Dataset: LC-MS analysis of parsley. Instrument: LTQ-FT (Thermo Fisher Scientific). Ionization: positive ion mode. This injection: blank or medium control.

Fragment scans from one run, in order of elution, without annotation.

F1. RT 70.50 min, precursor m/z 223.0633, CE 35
strong (>30%): 206.9978
medium (5-30%): 152.0693 208.9904
weak (<5%): 205.1117

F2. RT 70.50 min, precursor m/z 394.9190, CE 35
strong (>30%): 377.4467
medium (5-30%): 349.0615
weak (<5%): 227.2315 241.0269 354.3162

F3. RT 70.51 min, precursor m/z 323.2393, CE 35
strong (>30%): 305.3406
medium (5-30%): 163.1544 171.1488 183.0403 245.2389 247.1862 263.1729 282.1591 287.1962 295.3109

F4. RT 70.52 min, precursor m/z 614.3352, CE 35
strong (>30%): 596.3528 597.3526
medium (5-30%): 307.2569 441.4816 508.3101 525.5345 567.9998 585.5925 595.5458 604.5822

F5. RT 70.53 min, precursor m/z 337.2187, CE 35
strong (>30%): 319.3271
medium (5-30%): 173.0756 187.0422 213.2388 227.1972 241.2401 243.2841 279.2236 295.3029 309.1894

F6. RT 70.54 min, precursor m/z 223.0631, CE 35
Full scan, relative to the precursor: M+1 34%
strong (>30%): 207.0120
medium (5-30%): 151.9927 209.0429
weak (<5%): 205.2206

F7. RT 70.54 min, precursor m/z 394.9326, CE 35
strong (>30%): 377.3000
weak (<5%): 300.9759 302.3163 335.2888 337.2646 353.2794 386.1043

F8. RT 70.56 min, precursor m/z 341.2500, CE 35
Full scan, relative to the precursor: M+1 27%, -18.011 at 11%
strong (>30%): 325.2974
weak (<5%): 307.3230

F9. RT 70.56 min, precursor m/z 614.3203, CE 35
strong (>30%): 595.5751 596.5313
medium (5-30%): 309.2502 521.0007 528.1755 554.8549 555.9810 567.6130 572.6651 597.3553

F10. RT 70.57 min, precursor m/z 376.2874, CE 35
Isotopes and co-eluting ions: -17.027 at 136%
strong (>30%): 335.2557 358.2898 359.2472
medium (5-30%): 255.2523 320.1692 340.2816 341.3037 348.0049 357.2961 366.8034

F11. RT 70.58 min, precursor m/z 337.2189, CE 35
strong (>30%): 319.3483
medium (5-30%): 144.9472 199.0780 243.3014 279.1549 295.2884 309.3461
weak (<5%): 131.1247 237.1009 241.2717

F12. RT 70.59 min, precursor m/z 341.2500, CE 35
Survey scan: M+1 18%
strong (>30%): 325.3202
weak (<5%): 307.3679

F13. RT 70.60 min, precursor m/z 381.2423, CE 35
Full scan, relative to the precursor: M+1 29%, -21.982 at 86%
strong (>30%): 363.2978
medium (5-30%): 362.4133
weak (<5%): 321.0340 322.9686 335.3928 339.8070 345.2269

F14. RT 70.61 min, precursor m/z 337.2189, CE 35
strong (>30%): 319.2352
medium (5-30%): 227.1508 243.2991 293.2636 295.1652 296.0743
weak (<5%): 145.1065 146.9934 309.3186 328.3999

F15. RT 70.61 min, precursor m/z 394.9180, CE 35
strong (>30%): 377.4057
medium (5-30%): 376.3166
weak (<5%): 297.1131 349.3813 375.3232

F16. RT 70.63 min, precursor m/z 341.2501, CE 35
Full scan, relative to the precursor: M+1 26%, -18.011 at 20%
strong (>30%): 325.2941
medium (5-30%): 314.3846
weak (<5%): 307.3389

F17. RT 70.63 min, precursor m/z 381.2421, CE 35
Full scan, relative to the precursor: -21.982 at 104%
strong (>30%): 363.2352
weak (<5%): 321.3488 323.3369 335.2701

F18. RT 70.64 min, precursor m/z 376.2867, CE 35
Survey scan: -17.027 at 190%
strong (>30%): 334.9628 358.3601 359.3729
medium (5-30%): 293.1594 313.2804 330.3557 341.2497 353.2115 357.1907 367.7000

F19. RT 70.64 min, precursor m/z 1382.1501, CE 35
strong (>30%): 1363.5237 1367.3652 1372.6519

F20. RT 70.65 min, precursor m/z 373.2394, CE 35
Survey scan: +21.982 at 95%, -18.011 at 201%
strong (>30%): 354.3663 355.2303
medium (5-30%): 267.1485 326.4011 327.2517 337.3502 353.3462 356.3401 357.1885 364.2792

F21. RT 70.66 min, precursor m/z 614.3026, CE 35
strong (>30%): 567.5848 595.6160 596.5305 597.4933
medium (5-30%): 399.8156 515.0541 568.5417 576.6068 578.8454 606.6108

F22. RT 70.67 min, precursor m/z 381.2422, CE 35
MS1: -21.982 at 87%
strong (>30%): 363.3561
medium (5-30%): 323.0961 362.3654
weak (<5%): 309.3222 321.1880 335.3062 340.2085 345.4008

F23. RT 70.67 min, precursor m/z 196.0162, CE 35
strong (>30%): 138.0580 154.9793
medium (5-30%): 139.1160 151.1714 151.9327 172.9900 177.1593 178.2218
weak (<5%): 149.1428 153.0369

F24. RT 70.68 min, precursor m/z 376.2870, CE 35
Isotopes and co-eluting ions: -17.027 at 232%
strong (>30%): 313.3665 327.3254 334.2153 334.8643 340.4073 341.3643 358.2935 359.1261
medium (5-30%): 333.1184 367.0268

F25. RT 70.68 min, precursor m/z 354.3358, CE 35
strong (>30%): 313.0878 336.2913
medium (5-30%): 267.0110 308.2759 310.1938 311.6764 313.9807 318.1852 330.9286 337.3062

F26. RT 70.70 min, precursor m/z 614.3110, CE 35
strong (>30%): 568.0569 595.4815 596.3798 597.2212
medium (5-30%): 323.8837 363.4139 525.5684 572.5886 578.3699 582.2357

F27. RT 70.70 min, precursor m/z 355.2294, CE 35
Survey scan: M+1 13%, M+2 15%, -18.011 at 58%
strong (>30%): 337.1900
medium (5-30%): 313.9223 331.3208
weak (<5%): 243.2389 261.2932 267.0481 313.1612 319.2409

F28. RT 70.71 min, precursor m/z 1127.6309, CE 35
strong (>30%): 1068.6733 1108.9194
medium (5-30%): 351.6878 724.4923 881.0057 939.6978 996.2242 1067.8926 1096.4062 1104.4695

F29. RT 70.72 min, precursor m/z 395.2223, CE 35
strong (>30%): 377.2511
weak (<5%): 283.2339 378.1454

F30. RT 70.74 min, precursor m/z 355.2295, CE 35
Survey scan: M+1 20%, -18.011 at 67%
strong (>30%): 326.4041 337.1846
medium (5-30%): 313.7191
weak (<5%): 243.2472 261.1481 267.0549 319.2749 331.1495 331.8056

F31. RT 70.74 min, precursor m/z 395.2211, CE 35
strong (>30%): 377.2812
weak (<5%): 335.0178 337.0884

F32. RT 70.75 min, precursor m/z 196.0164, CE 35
strong (>30%): 137.9356 154.9142
medium (5-30%): 139.1002 151.9993 172.7868 177.0487 178.0768
weak (<5%): 95.1195 133.1626 149.0757

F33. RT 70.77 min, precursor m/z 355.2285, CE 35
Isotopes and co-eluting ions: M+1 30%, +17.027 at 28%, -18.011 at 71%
strong (>30%): 337.3277
medium (5-30%): 313.8253
weak (<5%): 184.9841 225.1347 243.2977 261.1997 267.0984 338.3573

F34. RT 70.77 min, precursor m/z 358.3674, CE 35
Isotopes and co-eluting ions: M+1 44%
strong (>30%): 106.0157 246.2052 275.0527 295.2911 297.6795 315.2403 317.0172 322.3106 330.2258 349.0728

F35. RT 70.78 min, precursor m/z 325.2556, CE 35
strong (>30%): 268.2253 269.1752 307.2084
medium (5-30%): 247.3038
weak (<5%): 169.1218 213.0407 225.0686 267.3138 279.0970 283.2285

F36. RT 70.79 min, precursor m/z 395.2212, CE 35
strong (>30%): 377.2689
weak (<5%): 378.3278

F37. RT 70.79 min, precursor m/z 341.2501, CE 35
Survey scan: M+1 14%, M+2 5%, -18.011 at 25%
strong (>30%): 323.3128 324.3266
weak (<5%): 109.1206 121.0323 135.1234 146.9962 149.1161 161.0900 217.1720 247.2905

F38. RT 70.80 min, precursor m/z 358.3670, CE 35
strong (>30%): 314.3640 339.7511
medium (5-30%): 106.0116 246.1434 273.9457 275.0778 295.1878 298.3318 316.8188 322.2402

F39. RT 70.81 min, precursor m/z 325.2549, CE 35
strong (>30%): 268.2064 269.2069 307.2951
medium (5-30%): 247.2479
weak (<5%): 171.1531 211.1766 212.1147 213.0542 279.2685 289.3383

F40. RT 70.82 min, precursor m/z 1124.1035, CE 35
strong (>30%): 880.2430 991.3057 1049.4551 1106.1598
medium (5-30%): 859.9711 871.2784 972.0945 1020.9409 1022.4427 1087.0002

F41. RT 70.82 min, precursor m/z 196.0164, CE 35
strong (>30%): 138.1336 154.9354
medium (5-30%): 139.1059 151.9502 172.9221 177.1597 178.1408
weak (<5%): 121.1206 123.0248 153.1057

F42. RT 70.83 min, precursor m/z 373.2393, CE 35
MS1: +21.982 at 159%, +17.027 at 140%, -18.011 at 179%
strong (>30%): 355.3142
medium (5-30%): 225.1946 243.1814 267.2888 279.2818 311.3858 327.3656 337.2757 341.1840 356.4036

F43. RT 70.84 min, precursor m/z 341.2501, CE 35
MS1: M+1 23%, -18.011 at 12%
strong (>30%): 323.2801
weak (<5%): 120.9669 135.0841 149.1160 161.1192 231.2312 305.3582

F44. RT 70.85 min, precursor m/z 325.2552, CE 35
strong (>30%): 268.1783 269.1594 307.2220
weak (<5%): 94.9874 137.0572 171.1526 211.1234 213.0482 267.0224 289.1703

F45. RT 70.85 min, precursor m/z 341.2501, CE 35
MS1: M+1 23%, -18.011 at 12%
strong (>30%): 323.3141 324.3390
medium (5-30%): 135.0333
weak (<5%): 109.0326 121.0302 161.0533 231.2542 247.2232 248.2405 305.2995

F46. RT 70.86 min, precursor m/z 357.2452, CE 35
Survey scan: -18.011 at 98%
strong (>30%): 339.3670
medium (5-30%): 245.2650 315.7484 321.2260
weak (<5%): 262.8434 269.1214 311.3333

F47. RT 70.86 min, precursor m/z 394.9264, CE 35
strong (>30%): 377.3473
medium (5-30%): 376.3529
weak (<5%): 337.1436 341.0875 348.3131 385.3326

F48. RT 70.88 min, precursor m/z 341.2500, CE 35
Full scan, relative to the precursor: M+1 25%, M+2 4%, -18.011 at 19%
strong (>30%): 323.2878
medium (5-30%): 247.2945
weak (<5%): 109.0409 121.0905 135.1786 147.0473 149.1451 217.2255 305.2339

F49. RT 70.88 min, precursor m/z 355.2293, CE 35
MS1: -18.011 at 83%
strong (>30%): 339.3384
medium (5-30%): 321.3622
weak (<5%): 245.2216 263.1315 269.1296 315.8881 328.3573

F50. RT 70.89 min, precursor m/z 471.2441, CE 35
strong (>30%): 217.9861 430.0513 447.1381 453.3622
medium (5-30%): 176.9588 219.9604 425.3371 435.3417 443.2482 448.1708

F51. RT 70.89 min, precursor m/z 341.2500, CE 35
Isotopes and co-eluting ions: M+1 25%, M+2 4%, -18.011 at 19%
strong (>30%): 323.2750 324.3484
weak (<5%): 109.0815 121.1280 135.1487 149.1537 161.0970 175.1514 247.2932 305.1345

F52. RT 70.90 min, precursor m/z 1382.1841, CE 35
strong (>30%): 626.7736 955.7810 1298.6445 1300.0752 1364.1609

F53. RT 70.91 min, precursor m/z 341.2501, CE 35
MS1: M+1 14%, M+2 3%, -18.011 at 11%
strong (>30%): 323.2499
weak (<5%): 120.9614 135.0178 147.0050 149.1652 305.1531

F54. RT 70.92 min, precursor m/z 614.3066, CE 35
strong (>30%): 552.0966 595.4182 596.3161 597.2612
medium (5-30%): 501.7558 519.2364 541.0708 578.3099 585.6642 604.7932

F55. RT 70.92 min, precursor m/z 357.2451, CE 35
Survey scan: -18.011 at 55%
strong (>30%): 339.3348
medium (5-30%): 245.2552 321.2535 340.3891
weak (<5%): 296.3257 316.3336

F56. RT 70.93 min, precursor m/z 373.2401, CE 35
strong (>30%): 355.2821
medium (5-30%): 271.2125 279.2940 326.3923 327.2982 336.1933 337.2048 357.1386 363.3581 364.3640

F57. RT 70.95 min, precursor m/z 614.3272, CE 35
strong (>30%): 595.5372 596.4352
medium (5-30%): 275.2200 469.4404 533.3384 555.8044 568.1652 572.7601 597.4101 605.3180

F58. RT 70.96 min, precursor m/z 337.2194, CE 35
strong (>30%): 319.2225
medium (5-30%): 145.0876 243.2635 279.2185 293.1490 309.3080
weak (<5%): 131.1130 147.1379 172.9415 301.3044

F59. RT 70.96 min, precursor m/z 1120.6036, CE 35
strong (>30%): 359.2113 858.0690 915.3386 949.7344 962.9310 982.1272 990.0771
medium (5-30%): 829.0055 890.2808 922.0511

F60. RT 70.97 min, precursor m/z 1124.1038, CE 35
strong (>30%): 777.9055 890.9962 982.7446 990.8877 1087.2539
medium (5-30%): 654.2108 1064.9009 1085.4768 1099.7397 1105.3580
